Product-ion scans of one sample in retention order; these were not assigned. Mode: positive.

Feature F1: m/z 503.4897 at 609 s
184.887:4
214.251:6
268.298:6
268.960:3
503.485:100

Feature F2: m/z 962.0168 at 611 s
158.966:10
186.221:7
216.923:7
226.954:22
242.282:5
294.944:3
352.900:6
362.932:3
420.881:5
422.865:4
481.504:100
482.513:35
483.500:5
488.871:3
556.859:3
959.629:3
959.707:4

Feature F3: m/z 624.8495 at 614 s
132.991:5
158.968:14
216.919:15
217.901:4
218.916:7
226.953:35
393.980:5
413.976:5
455.993:4
475.988:7
477.953:4
477.989:4
539.968:9
540.009:12
540.999:5
621.877:4
622.027:100
623.036:22

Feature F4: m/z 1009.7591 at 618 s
135.009:5
158.960:6
200.953:8
226.953:56
227.959:4
270.987:7
294.936:13
310.268:6
336.920:5
352.887:3
362.915:13
404.913:3
430.914:10
430.980:3
600.867:3
702.842:3
808.513:6
1009.755:100

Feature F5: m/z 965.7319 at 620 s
158.968:3
200.951:4
216.923:8
226.954:23
243.905:3
270.977:3
298.024:3
309.308:3
310.267:3
336.927:4
352.899:8
362.923:6
420.878:8
422.881:3
430.912:6
488.868:3
498.906:3
965.732:100

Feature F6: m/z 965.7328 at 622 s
158.963:6
216.922:9
226.950:29
227.951:3
228.958:2
270.929:4
294.938:4
352.900:3
354.895:2
362.925:5
406.961:3
420.884:4
421.820:2
430.912:5
488.851:3
624.860:2
896.728:2
965.728:100

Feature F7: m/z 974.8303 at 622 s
158.968:18
200.954:4
216.919:5
226.952:100
227.938:4
294.941:22
336.941:4
362.924:43
363.939:7
379.875:4
404.916:4
420.883:4
430.907:34
431.922:5
498.885:5
499.879:6
566.908:4
839.692:4

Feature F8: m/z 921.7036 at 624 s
158.967:6
162.035:2
175.953:2
202.960:2
216.923:3
226.948:11
243.935:2
244.974:2
257.170:2
294.914:2
310.932:2
336.934:2
362.906:2
430.909:4
447.915:4
514.971:2
575.422:2
921.703:100

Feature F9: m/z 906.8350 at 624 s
148.944:3
158.967:11
216.928:6
226.873:3
226.953:100
270.962:4
294.943:16
362.922:19
430.912:17
431.916:3
498.907:10
566.854:3
566.891:4

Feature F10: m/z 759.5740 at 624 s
158.968:13
184.065:5
200.956:8
216.921:37
218.921:12
226.901:4
226.952:50
243.030:5
284.911:5
294.900:4
352.899:8
362.916:4
420.876:10
535.330:7
647.448:20
648.453:10
649.452:5
759.577:100

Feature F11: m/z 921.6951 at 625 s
158.967:15
176.123:7
200.950:22
216.926:16
226.954:100
243.939:21
294.931:10
309.273:11
310.926:9
311.923:15
312.999:11
352.928:8
362.916:16
362.945:7
376.944:7
380.037:8
380.950:7
430.913:18

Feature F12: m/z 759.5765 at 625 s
158.962:7
184.078:9
200.957:14
216.920:27
218.919:11
226.953:51
228.962:4
285.004:4
352.886:10
353.903:4
362.908:6
423.192:6
535.307:5
536.323:4
647.366:4
647.456:29
648.427:6
759.575:100

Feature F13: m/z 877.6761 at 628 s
158.968:5
167.989:3
200.953:16
216.925:4
226.911:3
226.950:17
262.949:3
270.978:6
301.217:3
336.916:5
336.941:6
362.902:3
417.210:3
472.879:3
540.884:4
808.477:10
809.478:5
877.679:100

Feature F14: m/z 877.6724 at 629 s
158.945:5
158.967:8
200.956:18
216.923:17
226.951:36
265.971:5
336.914:9
352.894:6
362.914:6
373.943:5
430.916:7
512.855:4
540.872:4
566.876:7
638.611:5
808.468:9
809.496:9
877.673:100

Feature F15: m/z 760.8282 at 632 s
158.965:34
184.076:16
200.952:10
216.927:38
218.930:10
226.950:100
227.943:6
244.987:6
282.887:5
294.936:10
329.239:6
336.917:7
352.865:9
352.911:15
362.920:10
647.402:6
647.457:11
691.534:9

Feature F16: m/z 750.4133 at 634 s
135.004:5
158.971:11
216.930:6
226.948:16
256.954:3
270.979:4
616.564:3
693.354:5
709.206:3
709.288:14
709.382:100
710.383:54
711.241:4
711.385:49
712.389:19
713.391:6
748.601:3
750.413:6

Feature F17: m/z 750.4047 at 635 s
158.960:4
200.943:3
216.927:3
226.952:15
270.977:6
616.507:4
616.568:6
617.569:6
693.356:4
709.272:9
709.382:100
710.209:6
710.384:51
711.378:58
712.389:14
750.403:7

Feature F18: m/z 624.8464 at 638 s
158.964:25
162.050:7
200.954:25
204.975:5
216.920:26
218.922:17
226.952:46
227.962:6
352.904:5
413.974:7
475.983:8
477.994:18
539.996:14
558.027:11
621.856:6
621.896:6
622.032:100
623.017:14

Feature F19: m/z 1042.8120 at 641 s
158.967:16
216.916:6
226.895:7
226.951:100
294.941:19
298.029:6
340.952:8
362.829:6
362.920:44
363.941:7
430.912:88
431.892:12
431.934:7
488.871:6
498.888:35
566.885:18
634.861:8
770.853:8

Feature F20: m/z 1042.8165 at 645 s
135.003:7
158.973:8
226.911:12
226.953:100
227.957:7
294.937:19
301.896:8
326.898:6
362.918:68
430.868:16
430.921:57
498.898:30
499.903:6
566.878:10
634.823:6
634.871:12
635.895:7
702.856:8

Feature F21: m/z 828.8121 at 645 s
119.074:7
176.068:13
200.930:8
200.949:9
216.924:43
218.906:6
218.928:7
226.953:100
227.956:6
270.958:7
286.036:12
294.942:10
298.027:8
348.983:7
352.906:22
362.927:25
447.897:7
650.650:7

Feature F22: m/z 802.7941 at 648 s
135.007:5
158.939:16
158.965:50
172.989:6
200.949:10
226.867:6
226.951:100
254.926:6
255.964:6
270.979:12
294.915:11
294.941:20
336.913:6
362.924:26
430.922:12
634.844:5
668.570:6
800.476:6

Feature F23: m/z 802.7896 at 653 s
135.007:6
158.966:30
190.968:6
200.952:7
226.900:7
226.951:100
227.959:8
266.156:5
270.973:4
294.923:7
324.904:5
336.931:4
362.926:13
430.906:8
460.870:4
663.593:5
668.589:6
799.442:4

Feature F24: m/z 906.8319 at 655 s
158.966:13
226.951:100
227.958:4
228.950:4
294.933:15
298.030:4
362.924:28
430.915:26
498.888:8
566.889:8

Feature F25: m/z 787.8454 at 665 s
105.032:7
135.007:10
158.961:16
164.013:10
175.957:6
184.076:20
200.948:9
226.954:100
227.957:9
243.944:36
270.967:12
294.935:7
298.041:11
310.975:9
311.010:9
343.236:9
362.902:7
623.507:7

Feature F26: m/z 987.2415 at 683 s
158.968:9
167.052:8
174.953:4
226.956:39
239.100:7
270.977:5
294.943:4
299.057:5
301.063:6
362.928:7
379.923:5
429.097:4
430.912:8
431.075:4
447.919:6
985.047:7
985.242:100
987.235:61

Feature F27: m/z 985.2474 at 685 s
149.044:13
167.059:11
168.063:7
225.045:11
226.949:23
239.096:18
299.060:19
300.060:8
355.066:16
356.070:11
357.077:7
359.027:13
360.035:7
361.026:5
362.928:6
415.036:6
429.092:10
985.242:100

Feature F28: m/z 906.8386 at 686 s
158.967:14
162.041:4
226.953:100
227.966:5
294.939:15
295.957:4
298.019:5
300.066:3
362.875:4
362.927:29
362.999:4
363.931:9
430.847:5
430.914:32
431.873:3
498.907:10

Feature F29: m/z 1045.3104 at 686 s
158.972:9
226.903:6
226.953:100
294.939:20
312.990:6
362.844:7
362.874:19
362.926:51
363.949:7
364.918:6
430.912:39
498.889:21
499.910:6
566.884:10
634.867:6
702.857:7
732.678:6
978.991:8

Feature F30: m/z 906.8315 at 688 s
158.947:3
158.968:21
226.882:3
226.954:100
227.969:3
294.878:3
294.938:13
362.924:28
363.931:3
430.917:35
498.908:10
566.865:4
566.893:3
670.600:4

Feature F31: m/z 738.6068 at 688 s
135.006:5
158.963:15
173.145:5
176.065:7
197.968:5
204.990:6
226.834:4
226.955:31
670.428:8
670.482:6
670.617:100
671.619:66
672.606:7
672.638:9
673.650:4
674.620:7
735.613:5

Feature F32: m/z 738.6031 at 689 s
117.098:4
158.969:12
200.954:4
226.948:35
294.936:4
331.904:3
398.048:4
430.903:4
587.041:4
670.474:4
670.618:100
670.954:4
671.424:5
671.613:50
672.599:6
672.638:10
673.658:4
674.569:4

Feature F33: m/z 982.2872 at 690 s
158.967:16
167.059:68
225.043:54
226.950:42
239.096:87
240.097:22
295.101:17
299.062:100
300.065:29
301.062:24
355.070:61
359.030:66
360.024:16
361.009:17
373.082:18
415.034:47
429.091:55
431.052:14

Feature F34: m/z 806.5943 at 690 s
135.007:5
146.946:4
158.972:12
176.999:4
193.053:4
226.953:49
248.922:4
294.955:5
362.819:4
527.475:6
670.495:7
670.614:100
671.476:4
671.612:42
672.603:5
674.612:6
675.622:4
765.401:4

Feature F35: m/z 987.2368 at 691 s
158.948:4
158.967:8
225.042:3
226.953:22
239.089:4
242.096:3
299.068:9
300.060:5
301.056:4
357.065:6
360.010:4
362.023:5
362.927:6
430.919:3
985.047:5
985.239:100
987.230:95

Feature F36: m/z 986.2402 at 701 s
135.007:6
147.070:6
158.966:14
225.038:8
226.953:56
227.962:6
239.099:7
270.978:8
299.063:11
300.053:7
301.057:11
355.074:10
356.071:6
362.921:8
430.080:6
430.900:8
431.088:7
986.240:100

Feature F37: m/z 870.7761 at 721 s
158.967:12
200.955:6
226.896:5
226.950:100
243.943:5
255.979:5
256.969:5
265.960:6
294.941:18
362.885:10
362.923:39
385.966:5
430.919:8
498.901:13
529.881:5
566.888:5

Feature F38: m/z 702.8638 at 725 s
158.966:26
226.952:100
294.938:12
362.924:7
430.893:3

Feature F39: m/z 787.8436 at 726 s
158.964:25
164.010:17
184.058:14
184.076:23
226.952:100
243.940:35
270.984:7
294.935:23
310.930:13
311.925:10
362.915:15
362.950:9
379.886:8
447.910:8
498.904:7
623.499:7
645.469:11
645.501:20

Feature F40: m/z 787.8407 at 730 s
107.970:6
120.970:21
146.004:8
158.967:19
164.009:38
184.073:100
200.953:11
226.954:45
243.939:14
447.903:8
487.225:5
623.509:17
624.497:5
645.401:6
645.476:35
646.488:14
743.468:13
744.465:9

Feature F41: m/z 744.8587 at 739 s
158.964:17
182.973:6
184.076:100
185.080:17
200.951:60
226.955:25
262.922:6
280.894:12
306.882:6
313.267:16
336.063:6
336.923:16
378.904:6
404.835:6
404.897:8
600.479:8
600.520:9
601.513:11

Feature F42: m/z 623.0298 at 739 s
200.954:16
267.943:8
269.928:10
280.881:9
289.942:11
290.941:9
311.949:8
353.953:8
393.974:21
415.964:10
455.982:19
475.969:12
475.994:17
477.983:29
540.009:100
541.002:10
558.021:27
623.033:81

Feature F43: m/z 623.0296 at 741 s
245.933:8
280.899:10
287.948:10
289.951:10
331.960:8
333.943:8
351.962:13
393.971:22
413.975:20
415.975:20
455.984:25
457.984:13
475.996:27
477.992:44
540.006:100
541.006:12
558.014:25
623.034:95

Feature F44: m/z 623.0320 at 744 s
289.940:7
309.961:6
333.947:6
351.959:6
373.963:6
393.968:21
413.976:13
415.970:16
455.986:21
457.979:7
475.990:20
477.990:33
478.987:6
539.893:6
540.006:100
541.015:12
558.014:33
623.035:95

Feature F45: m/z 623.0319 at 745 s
287.951:6
289.941:9
329.961:6
331.954:15
353.956:7
393.972:20
395.966:7
413.977:14
415.972:16
455.986:19
457.968:6
475.990:18
477.988:35
478.981:6
540.006:100
541.009:13
558.018:45
623.034:83

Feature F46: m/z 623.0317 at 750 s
289.939:8
290.921:5
331.954:13
351.959:8
373.964:5
393.971:23
395.962:6
413.977:12
415.971:11
455.989:15
457.971:5
475.994:25
477.990:38
478.987:5
540.005:100
541.015:10
558.014:32
623.031:93

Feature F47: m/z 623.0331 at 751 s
269.942:6
289.943:10
290.925:8
291.935:6
331.955:18
351.962:10
393.969:25
413.974:18
415.968:16
455.990:22
457.983:7
475.990:25
477.990:48
478.990:5
540.005:100
541.007:9
558.017:30
623.032:76

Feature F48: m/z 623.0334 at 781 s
269.939:5
287.946:5
289.944:9
291.938:5
331.954:13
351.963:8
393.966:25
413.974:14
415.972:15
455.987:21
457.983:7
475.992:23
477.988:41
478.977:6
540.006:100
541.004:14
558.016:34
623.031:93

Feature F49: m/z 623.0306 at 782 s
287.949:7
289.943:7
331.954:12
351.960:6
353.956:5
393.971:22
395.964:6
413.975:15
415.972:12
455.989:19
457.983:7
475.995:23
477.989:39
478.994:5
540.007:100
541.009:13
558.017:37
623.031:92

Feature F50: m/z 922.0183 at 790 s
175.039:9
301.135:16
568.861:5
622.048:8
643.996:8
677.973:7
922.018:100

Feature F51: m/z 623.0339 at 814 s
287.947:6
289.944:8
290.927:5
331.953:14
351.959:11
353.956:5
393.970:25
413.978:14
415.972:15
455.987:21
457.983:6
475.994:23
477.989:44
540.004:97
541.009:13
558.016:37
559.026:5
623.033:100

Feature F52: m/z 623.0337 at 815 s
289.944:6
329.954:5
331.954:13
333.948:5
351.959:10
353.954:5
393.972:24
413.975:15
415.972:17
455.986:23
457.985:7
475.989:23
477.988:37
478.980:5
540.005:100
541.010:12
558.015:29
623.032:96

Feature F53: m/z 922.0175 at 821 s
233.139:5
301.147:17
644.020:11
922.007:100

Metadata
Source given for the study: animalia
MS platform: maXis
Preparation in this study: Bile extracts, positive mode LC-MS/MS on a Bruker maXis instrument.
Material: bile
Method: positive mode LC-MS/MS, maXis
Study: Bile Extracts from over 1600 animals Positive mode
